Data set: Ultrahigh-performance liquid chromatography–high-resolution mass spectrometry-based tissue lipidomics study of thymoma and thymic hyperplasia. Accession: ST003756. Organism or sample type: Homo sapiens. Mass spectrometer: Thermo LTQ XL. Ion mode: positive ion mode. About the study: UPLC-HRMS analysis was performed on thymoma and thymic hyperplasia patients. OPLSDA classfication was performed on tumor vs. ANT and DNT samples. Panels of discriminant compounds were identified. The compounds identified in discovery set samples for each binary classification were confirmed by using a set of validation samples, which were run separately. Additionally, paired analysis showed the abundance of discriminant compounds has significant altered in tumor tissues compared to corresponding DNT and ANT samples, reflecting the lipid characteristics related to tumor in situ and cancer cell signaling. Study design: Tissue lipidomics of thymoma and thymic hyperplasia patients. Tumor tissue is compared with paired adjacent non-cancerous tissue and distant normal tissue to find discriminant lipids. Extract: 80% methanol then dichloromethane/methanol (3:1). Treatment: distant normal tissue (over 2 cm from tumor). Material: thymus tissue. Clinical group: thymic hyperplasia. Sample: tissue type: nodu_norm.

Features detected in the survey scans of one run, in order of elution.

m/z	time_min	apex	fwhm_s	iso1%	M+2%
103.316	17.05	4.6e3	10	-	-
793.091	17.05	4.1e3	14	-	-
295.004	17.05	4.0e3	11	-	-
103.429	17.07	2.6e4	9	-	-
876.727	17.07	2.3e4	8	71	-
876.924	17.07	2.2e4	6	51	-
876.689	17.07	2.2e4	6	67	-
871.715	17.07	1.9e4	14	-	-
946.840	17.07	1.3e4	9	54	-
859.775	17.07	1.2e4	7	-	-
876.661	17.07	1.0e4	6	105	-
877.674	17.07	9.0e3	5	-	-
603.491	17.07	7.5e3	15	-	-
1048.872	17.07	6.5e3	14	-	-
126.054	17.07	6.0e3	11	-	-
225.958	17.07	5.6e3	11	-	-
283.645	17.07	4.5e3	9	-	-
272.938	17.07	4.2e3	15	-	-
858.790	17.08	2.0e4	7	-	-
903.857	17.08	2.0e4	12	38	-
832.775	17.08	1.6e4	5	65	-
944.860	17.08	9.2e3	21	-	-
167.013	17.08	7.9e3	45	-	-
949.760	17.08	6.9e3	10	-	-
618.369	17.08	6.6e3	7	-	-
933.863	17.10	1.2e4	12	-	-
872.719	17.12	1.0e4	14	-	-
195.123	17.12	7.0e3	14	-	-
225.149	17.12	6.3e3	33	-	-
878.745	17.12	6.0e3	8	-	-
930.871	17.13	1.6e4	3	-	-
301.126	17.13	6.9e3	18	-	-
859.795	17.13	5.0e3	7	-	-
918.846	17.15	2.7e4	9	54	-
384.327	17.15	1.1e4	21	-	-
840.792	17.15	8.6e3	9	-	-
903.913	17.15	6.3e3	12	-	-
384.312	17.15	5.4e3	38	-	-
922.732	17.15	4.8e3	13	-	-
429.433	17.15	4.6e3	6	-	-
300.201	17.15	3.4e3	4	-	-
838.785	17.16	4.0e4	13	-	-
942.845	17.16	5.0e3	11	-	-
191.086	17.16	4.6e3	23	-	-
339.337	17.16	4.5e3	17	-	-
834.791	17.18	7.0e3	19	-	-
213.005	17.18	4.6e3	30	-	-
133.105	17.18	4.1e3	14	-	-
895.770	17.19	4.8e3	12	-	-
186.149	17.19	2.9e3	10	-	-
839.789	17.21	2.5e4	10	-	-
429.375	17.21	6.1e3	7	-	-
158.964	17.21	4.2e3	19	-	-
178.037	17.21	4.1e3	9	-	-
869.753	17.21	4.1e3	12	-	-
139.050	17.21	3.7e3	8	-	-
780.709	17.21	3.4e3	6	-	-
241.548	17.21	3.3e3	8	-	-
315.489	17.21	2.9e3	5	-	-
384.338	17.22	3.0e4	9	-	-
135.002	17.22	3.2e3	11	-	-
318.943	17.22	2.6e3	6	-	-
161.107	17.24	3.5e3	8	-	-
197.128	17.24	3.4e3	7	-	-
200.145	17.26	1.0e4	15	-	-
198.277	17.27	1.4e4	7	-	-
904.803	17.27	7.4e3	9	-	-
384.384	17.27	4.9e3	15	-	-
384.391	17.27	3.1e3	16	-	-
198.196	17.27	3.0e3	6	-	-
198.358	17.27	2.8e3	6	-	-
958.878	17.29	2.6e4	11	58	24
935.870	17.29	6.7e3	10	-	-
152.070	17.29	6.1e3	46	-	-
952.778	17.29	4.9e3	9	-	-
951.776	17.29	4.3e3	11	-	-
226.211	17.29	3.5e3	6	-	-
286.238	17.29	2.8e3	9	-	-
384.323	17.30	1.1e4	33	-	-
103.653	17.30	8.5e3	4	-	-
904.886	17.30	6.1e3	10	-	-
904.747	17.30	5.4e3	5	-	-
429.385	17.30	4.6e3	9	-	-
185.173	17.30	2.7e3	13	-	-
909.786	17.32	4.3e4	11	54	19
925.760	17.32	2.8e4	10	46	19
906.867	17.32	1.1e4	4	-	-
100.762	17.32	9.9e3	8	-	-
904.872	17.32	7.7e3	10	-	-
904.791	17.32	6.7e3	10	-	-
878.791	17.32	5.2e3	6	-	-
835.792	17.32	4.7e3	10	-	-
384.388	17.32	4.2e3	12	-	-
618.366	17.32	3.5e3	10	-	-
315.494	17.32	3.2e3	12	-	-
720.553	17.32	2.6e3	9	-	-
853.804	17.34	3.4e4	9	22	6
899.745	17.34	1.4e4	10	50	29
935.801	17.34	6.9e3	13	63	-
966.194	17.34	5.5e3	10	-	-
664.455	17.34	4.8e3	12	-	-
857.759	17.34	4.7e3	20	68	-
948.859	17.34	3.2e3	6	-	-
144.065	17.34	2.8e3	11	-	-
188.128	17.34	2.7e3	23	-	-
884.775	17.35	1.6e4	11	30	-
130.122	17.35	4.0e3	5	-	-
296.259	17.35	4.0e3	18	-	-
151.061	17.35	3.3e3	13	-	-
340.348	17.35	3.0e3	8	-	-
132.065	17.35	2.9e3	9	-	-
339.326	17.35	2.7e3	8	-	-
182.165	17.35	2.5e3	9	-	-
860.803	17.37	7.6e3	10	58	-
300.202	17.37	3.3e3	18	-	-
119.106	17.37	2.6e3	14	-	-
198.271	17.38	1.3e4	9	-	-
172.064	17.38	2.5e3	13	-	-
862.820	17.40	5.9e3	12	-	-
800.557	17.40	4.7e3	6	-	-
139.123	17.40	4.1e3	16	-	-
888.834	17.40	3.4e3	6	-	-
197.128	17.40	3.2e3	8	-	-
200.141	17.42	9.4e3	12	-	-
836.806	17.42	5.1e3	13	-	-
250.973	17.42	5.1e3	13	-	-
920.874	17.42	4.5e3	6	-	-
241.551	17.42	3.2e3	8	-	-
430.372	17.42	3.0e3	7	-	-
522.596	17.42	2.9e3	19	-	-
892.831	17.43	2.0e4	18	51	-
878.850	17.43	6.6e3	9	-	-
945.865	17.43	3.5e3	10	-	-
362.326	17.43	3.0e3	19	-	-
125.032	17.43	2.7e3	28	-	-
866.816	17.45	1.2e4	14	-	-
429.394	17.45	1.1e4	12	-	-
384.375	17.45	6.8e3	12	-	-
863.824	17.45	3.5e3	15	-	-
265.008	17.45	3.4e3	18	-	-
384.295	17.45	3.0e3	7	-	-
868.822	17.45	2.6e3	11	-	-
837.811	17.46	4.5e3	7	-	-
272.222	17.46	3.6e3	15	-	-
105.069	17.46	3.4e3	25	-	-
385.338	17.48	6.6e3	13	-	-
161.107	17.48	3.4e3	18	-	-
102.125	17.50	1.4e4	5	-	-
200.145	17.50	8.5e3	16	-	-
102.132	17.50	3.5e3	14	-	-
385.368	17.50	3.3e3	6	-	-
659.768	17.50	3.1e3	9	-	-
824.782	17.51	2.8e3	6	-	-
910.805	17.51	2.7e3	6	-	-
133.105	17.53	4.3e3	13	-	-
178.037	17.53	3.5e3	18	-	-
810.756	17.55	4.7e3	15	-	-
312.362	17.55	3.9e3	13	-	-
384.364	17.56	1.2e4	38	-	-
198.274	17.56	1.2e4	19	-	-
339.336	17.56	3.7e3	12	-	-
384.288	17.56	3.1e3	11	-	-
911.802	17.58	5.7e3	10	68	-
128.070	17.58	4.5e3	19	-	-
384.404	17.58	3.2e3	9	-	-
338.348	17.58	3.0e3	12	-	-
953.793	17.58	2.9e3	7	-	-
880.832	17.60	3.5e4	9	53	19
886.790	17.60	3.0e3	6	-	-
938.824	17.60	2.9e3	7	-	-
656.582	17.60	2.6e3	14	-	-
241.553	17.61	2.7e3	12	-	-
359.010	17.61	2.7e3	15	-	-
384.377	17.63	7.2e3	9	-	-
429.431	17.63	6.1e3	14	-	-
121.118	17.65	5.6e3	6	-	-
985.897	17.65	3.5e3	10	-	-
984.896	17.65	2.6e3	20	-	-
384.387	17.66	4.0e3	15	-	-
937.816	17.66	3.2e3	13	-	-
384.339	17.68	2.6e4	5	-	-
121.120	17.68	1.6e4	6	-	-
920.862	17.68	1.4e4	17	74	-
966.203	17.68	3.9e3	12	-	-
406.319	17.68	3.9e3	6	-	-
947.895	17.68	3.6e3	13	-	-
384.396	17.68	3.6e3	10	-	-
483.451	17.68	3.1e3	14	-	-
319.303	17.68	3.1e3	14	-	-
406.343	17.68	3.1e3	9	-	-
972.893	17.68	2.9e3	5	-	-
281.267	17.68	2.5e3	16	-	-
429.391	17.70	1.1e4	27	-	-
894.846	17.70	1.0e4	12	60	-
429.372	17.70	8.4e3	16	-	-
864.836	17.70	3.7e3	14	-	-
406.339	17.70	3.6e3	26	-	-
151.096	17.70	3.6e3	26	-	-
428.394	17.70	3.3e3	9	-	-
270.316	17.70	2.9e3	17	-	-
946.877	17.71	8.3e3	15	80	-
429.433	17.71	3.6e3	6	-	-
881.767	17.71	2.8e3	9	-	-
216.159	17.73	3.9e3	14	-	-
151.061	17.73	2.6e3	7	-	-
125.107	17.74	1.7e4	37	-	-
384.325	17.76	1.1e4	7	-	-
121.127	17.76	5.3e3	7	-	-
121.118	17.78	6.5e3	15	-	-
645.425	17.78	3.4e3	8	-	-
384.372	17.79	1.1e4	4	-	-
910.868	17.79	4.2e3	11	-	-
158.081	17.79	3.7e3	28	-	-
966.179	17.79	3.6e3	9	-	-
344.227	17.79	2.8e3	21	-	-
765.575	17.79	2.8e3	9	-	-
899.786	17.79	2.8e3	15	-	-
113.070	17.79	2.5e3	17	-	-
934.878	17.81	2.5e4	12	-	-
960.894	17.81	2.3e4	11	64	-
908.862	17.81	1.9e4	13	-	-
913.819	17.81	2.9e3	12	-	-
198.354	17.81	2.6e3	28	-	-
200.145	17.83	8.0e3	9	-	-
144.065	17.83	3.3e3	15	-	-
201.112	17.83	2.9e3	19	-	-
384.336	17.84	3.0e4	19	-	-
386.359	17.84	4.9e3	8	-	-
406.317	17.84	4.3e3	22	-	-
430.397	17.84	4.3e3	23	-	-
406.342	17.84	4.2e3	7	-	-
125.070	17.84	3.5e3	24	-	-
123.126	17.84	3.0e3	11	-	-
811.756	17.86	2.6e3	28	-	-
200.142	17.88	8.7e3	6	-	-
384.377	17.88	7.3e3	23	-	-
393.290	17.88	6.2e3	18	-	-
873.770	17.88	3.9e3	8	-	-
339.337	17.89	3.7e3	6	-	-
149.023	17.89	2.9e3	12	-	-
198.271	17.91	1.1e4	25	-	-
241.542	17.91	2.6e3	7	-	-
